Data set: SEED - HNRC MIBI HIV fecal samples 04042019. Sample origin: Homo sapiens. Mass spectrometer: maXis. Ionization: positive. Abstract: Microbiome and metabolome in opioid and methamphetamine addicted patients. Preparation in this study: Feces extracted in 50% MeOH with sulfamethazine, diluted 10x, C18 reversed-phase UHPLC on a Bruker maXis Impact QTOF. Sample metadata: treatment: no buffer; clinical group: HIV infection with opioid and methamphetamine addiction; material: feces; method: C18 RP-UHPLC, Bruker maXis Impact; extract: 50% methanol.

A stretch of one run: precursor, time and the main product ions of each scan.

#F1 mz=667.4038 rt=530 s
#mass/charge | I(rel)
233.1873 | 2
524.5084 | 5
525.5091 | 2
664.4257 | 1
664.9342 | 2
665.4285 | 1
667.4036 | 100

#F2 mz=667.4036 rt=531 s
#mass/charge | I(rel)
184.8893 | 4
524.5018 | 7
525.5010 | 4
667.4037 | 100

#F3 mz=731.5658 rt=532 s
#mass/charge | I(rel)
147.1162 | 3
149.1321 | 5
161.1317 | 4
175.1470 | 4
181.1176 | 3
195.1365 | 6
201.1618 | 8
203.1775 | 4
215.1778 | 6
217.1897 | 3
221.1543 | 5
229.1954 | 4
243.2097 | 2
247.1684 | 11
248.1752 | 3
249.1812 | 3
261.1824 | 6
275.2020 | 8
276.2043 | 3
322.2678 | 3
339.2668 | 4
340.2708 | 3
355.2630 | 2
357.2779 | 100
358.2827 | 27
359.2837 | 4
645.3854 | 4
645.8937 | 5

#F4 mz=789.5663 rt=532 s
#mass/charge | I(rel)
184.0755 | 3
284.8127 | 4
415.2794 | 4
789.5677 | 100

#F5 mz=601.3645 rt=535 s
#mass/charge | I(rel)
149.0981 | 1
184.8879 | 1
346.7820 | 1
598.4062 | 2
598.4460 | 3
599.4651 | 2
601.3643 | 100

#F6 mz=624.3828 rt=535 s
#mass/charge | I(rel)
393.9701 | 2
455.9856 | 2
475.9921 | 2
477.9908 | 4
540.0073 | 11
558.0188 | 3
622.0291 | 100

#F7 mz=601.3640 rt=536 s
#mass/charge | I(rel)
128.9508 | 2
271.1466 | 2
401.2680 | 2
598.4518 | 9
599.4698 | 3
601.3649 | 100

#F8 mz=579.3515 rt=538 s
#mass/charge | I(rel)
95.0850 | 3
123.1174 | 2
559.4675 | 3
579.3499 | 100

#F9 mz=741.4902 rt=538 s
#mass/charge | I(rel)
162.9021 | 5
599.4294 | 21
600.4241 | 12
741.4920 | 100

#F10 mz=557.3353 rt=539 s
#mass/charge | I(rel)
93.0690 | 2
184.8882 | 3
277.2130 | 2
555.4518 | 1
557.3366 | 100

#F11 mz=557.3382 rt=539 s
#mass/charge | I(rel)
121.0990 | 3
184.8863 | 4
205.1972 | 2
557.3367 | 100

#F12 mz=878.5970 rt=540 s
#mass/charge | I(rel)
300.2899 | 1
599.4252 | 2
875.5631 | 2
878.5969 | 100

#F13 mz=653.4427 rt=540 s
#mass/charge | I(rel)
597.4531 | 7
619.4354 | 14
653.4379 | 100

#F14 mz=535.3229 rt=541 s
#mass/charge | I(rel)
80.9471 | 4
128.9506 | 5
177.0516 | 3
184.8860 | 10
242.8466 | 4
256.2617 | 11
266.9966 | 4
281.2925 | 7
282.2790 | 11
309.2773 | 6
355.0659 | 3
495.2945 | 5
535.3237 | 100

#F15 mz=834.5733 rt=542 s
#mass/charge | I(rel)
184.0710 | 1
769.4942 | 1
834.5713 | 100

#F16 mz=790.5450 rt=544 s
#mass/charge | I(rel)
284.8084 | 1
346.7894 | 1
619.4354 | 1
790.5457 | 100

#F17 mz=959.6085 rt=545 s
#mass/charge | I(rel)
959.6104 | 100

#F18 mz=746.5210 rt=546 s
#mass/charge | I(rel)
164.9240 | 1
184.8874 | 1
264.8449 | 1
746.5184 | 100

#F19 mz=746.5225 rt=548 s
#mass/charge | I(rel)
164.9195 | 13
284.8122 | 5
746.5195 | 100

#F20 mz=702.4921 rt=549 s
#mass/charge | I(rel)
164.9191 | 1
702.4925 | 100

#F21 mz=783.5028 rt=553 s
#mass/charge | I(rel)
454.2925 | 9
455.2978 | 4
524.5160 | 4
783.5048 | 100

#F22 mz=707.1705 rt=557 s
#mass/charge | I(rel)
73.0455 | 2
266.9967 | 2
282.2948 | 1
284.8091 | 2
285.0090 | 2
355.0727 | 2
357.0660 | 3
427.3159 | 2
707.1696 | 100

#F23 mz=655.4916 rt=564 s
#mass/charge | I(rel)
169.0446 | 5
184.8862 | 6
203.1823 | 4
319.1808 | 10
357.2780 | 28
376.2557 | 52
377.2623 | 16
408.2550 | 4
619.4456 | 10
620.4423 | 5
621.3812 | 4
621.4405 | 5
623.4062 | 12
653.4731 | 14
655.4927 | 100

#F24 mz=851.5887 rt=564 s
#mass/charge | I(rel)
284.8113 | 3
677.4774 | 3
797.5229 | 5
851.5891 | 100

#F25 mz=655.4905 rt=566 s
#mass/charge | I(rel)
156.0397 | 4
169.0439 | 6
184.8866 | 7
302.2202 | 4
319.1867 | 7
341.2077 | 5
357.2733 | 8
376.2563 | 73
377.2641 | 13
619.4332 | 7
621.4520 | 6
623.4033 | 13
653.4802 | 18
655.4896 | 100

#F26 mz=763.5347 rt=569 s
#mass/charge | I(rel)
597.4490 | 1
623.3895 | 1
624.4212 | 1
625.4179 | 1
763.5350 | 100

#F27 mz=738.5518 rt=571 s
#mass/charge | I(rel)
184.8916 | 5
267.1240 | 5
454.2911 | 5
455.3008 | 4
499.2738 | 5
623.3959 | 6
625.4063 | 6
678.4781 | 5
735.4973 | 12
735.5414 | 11
736.4852 | 6
736.5686 | 6
738.5512 | 100

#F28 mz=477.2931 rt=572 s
#mass/charge | I(rel)
147.1155 | 9
184.8865 | 6
253.0410 | 100
254.0440 | 19
271.0510 | 4
309.1034 | 55
310.1082 | 15
327.1094 | 4
363.1686 | 4
365.1642 | 29
366.1711 | 8

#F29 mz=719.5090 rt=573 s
#mass/charge | I(rel)
252.2615 | 4
302.2209 | 3
324.2035 | 6
579.4316 | 6
580.4444 | 4
581.4557 | 17
582.4515 | 9
601.4228 | 4
602.4308 | 8
603.4330 | 27
604.4396 | 6
625.4175 | 7
683.3727 | 4
719.5090 | 100

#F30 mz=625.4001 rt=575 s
#mass/charge | I(rel)
393.9699 | 3
455.9873 | 3
475.9957 | 3
477.9910 | 6
540.0058 | 11
541.0105 | 2
558.0206 | 4
622.0285 | 100
623.0328 | 23
625.3948 | 7

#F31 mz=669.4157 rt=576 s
#mass/charge | I(rel)
284.8138 | 6
342.7655 | 5
669.4207 | 100

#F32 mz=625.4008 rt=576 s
#mass/charge | I(rel)
393.9712 | 3
413.9745 | 2
455.9857 | 2
475.9969 | 3
477.9899 | 5
540.0064 | 13
541.0100 | 2
558.0151 | 4
622.0291 | 100
623.0322 | 22
625.3954 | 7

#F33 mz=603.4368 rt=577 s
#mass/charge | I(rel)
116.9925 | 5
145.0215 | 4
184.8873 | 4
253.1275 | 3
267.1341 | 31
268.1464 | 3
321.2351 | 3
323.1944 | 4
324.2023 | 82
325.2052 | 24
326.2100 | 3
356.1914 | 6
357.1922 | 3
601.4238 | 17
601.4741 | 7
603.4337 | 100

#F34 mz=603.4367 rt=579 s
#mass/charge | I(rel)
103.9820 | 5
159.0372 | 3
187.0673 | 5
189.0453 | 4
267.1306 | 29
268.1424 | 5
295.1633 | 4
323.1931 | 4
324.2031 | 100
325.2057 | 30
326.2130 | 4
356.1964 | 4
601.4180 | 31
603.4374 | 97

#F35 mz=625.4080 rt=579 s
#mass/charge | I(rel)
393.9707 | 4
455.9875 | 2
477.9886 | 5
540.0056 | 12
541.0120 | 3
558.0175 | 3
622.0292 | 100
623.0319 | 23

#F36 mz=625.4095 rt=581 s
#mass/charge | I(rel)
393.9696 | 2
475.9921 | 3
477.9887 | 4
540.0068 | 11
541.0091 | 2
558.0159 | 3
622.0292 | 100
623.0322 | 24

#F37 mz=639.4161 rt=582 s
#mass/charge | I(rel)
80.9473 | 11
116.9907 | 6
162.9031 | 4
268.1370 | 7
324.2017 | 50
325.2071 | 12
601.4199 | 49
602.4286 | 16
603.4342 | 100
604.4369 | 34
605.4482 | 10

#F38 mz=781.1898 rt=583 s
#mass/charge | I(rel)
167.0546 | 2
175.1335 | 1
216.9219 | 1
223.0624 | 1
225.0636 | 1
227.0391 | 1
285.0072 | 3
287.0084 | 2
301.0551 | 2
323.1937 | 3
343.0157 | 3
355.0714 | 4
356.0690 | 2
357.0641 | 4
361.0273 | 2
373.0970 | 1
375.0760 | 1
429.0827 | 1
431.0894 | 1
432.0786 | 1
623.4113 | 2
625.4204 | 9
626.4215 | 5
723.3280 | 1
725.3423 | 4
781.1872 | 100

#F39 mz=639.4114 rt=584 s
#mass/charge | I(rel)
80.9458 | 4
267.1319 | 11
268.1377 | 4
283.2643 | 4
324.2034 | 45
325.2065 | 19
601.4199 | 37
602.4217 | 17
603.4371 | 100
604.4403 | 35
605.4404 | 11
637.5763 | 4

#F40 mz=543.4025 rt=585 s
#mass/charge | I(rel)
184.8879 | 7
256.2651 | 10
270.2755 | 4
284.2916 | 5
499.2762 | 6
540.5386 | 11
543.4006 | 100

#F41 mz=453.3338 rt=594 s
#mass/charge | I(rel)
80.9458 | 4
184.8873 | 7
187.0349 | 100
188.0392 | 21
450.2892 | 10
451.2922 | 6
453.3330 | 12

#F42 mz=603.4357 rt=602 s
#mass/charge | I(rel)
324.1963 | 5
601.3896 | 5
601.5306 | 16
603.4376 | 100

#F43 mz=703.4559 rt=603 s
#mass/charge | I(rel)
359.0280 | 4
703.4556 | 100

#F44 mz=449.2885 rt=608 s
#mass/charge | I(rel)
80.9477 | 5
184.8889 | 12
187.0357 | 11
242.8456 | 7
449.2873 | 100

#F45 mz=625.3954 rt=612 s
#mass/charge | I(rel)
331.9551 | 2
393.9696 | 3
455.9897 | 3
475.9917 | 4
477.9888 | 5
540.0073 | 14
541.0084 | 2
558.0173 | 4
622.0294 | 100
623.0336 | 25
625.3944 | 13

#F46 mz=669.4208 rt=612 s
#mass/charge | I(rel)
226.9463 | 8
284.8084 | 5
628.4874 | 5
667.4872 | 12
669.4197 | 100

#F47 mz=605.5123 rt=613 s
#mass/charge | I(rel)
117.9633 | 1
184.8896 | 3
206.8859 | 1
321.2373 | 8
322.2456 | 2
323.2549 | 42
324.2584 | 11
325.2133 | 2
325.2651 | 2
342.7644 | 3
602.5269 | 2
603.4402 | 10
603.5007 | 11
605.5131 | 100

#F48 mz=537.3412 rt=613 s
#mass/charge | I(rel)
80.9466 | 5
264.2649 | 6
265.2731 | 2
281.2944 | 4
282.2783 | 25
283.2807 | 7
299.3098 | 3
537.3404 | 100

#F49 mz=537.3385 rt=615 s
#mass/charge | I(rel)
90.9747 | 2
127.0362 | 2
184.8871 | 4
208.8879 | 2
226.9458 | 2
281.2971 | 5
282.2775 | 30
283.2802 | 2
299.3060 | 6
499.2725 | 2
535.3220 | 3
537.3389 | 100

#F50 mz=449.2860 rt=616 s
#mass/charge | I(rel)
80.9485 | 6
184.8908 | 11
187.0342 | 7
188.0637 | 4
242.8456 | 5
449.2871 | 100

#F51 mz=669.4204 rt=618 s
#mass/charge | I(rel)
158.9605 | 4
216.9238 | 3
226.9482 | 6
284.8153 | 3
669.4186 | 100
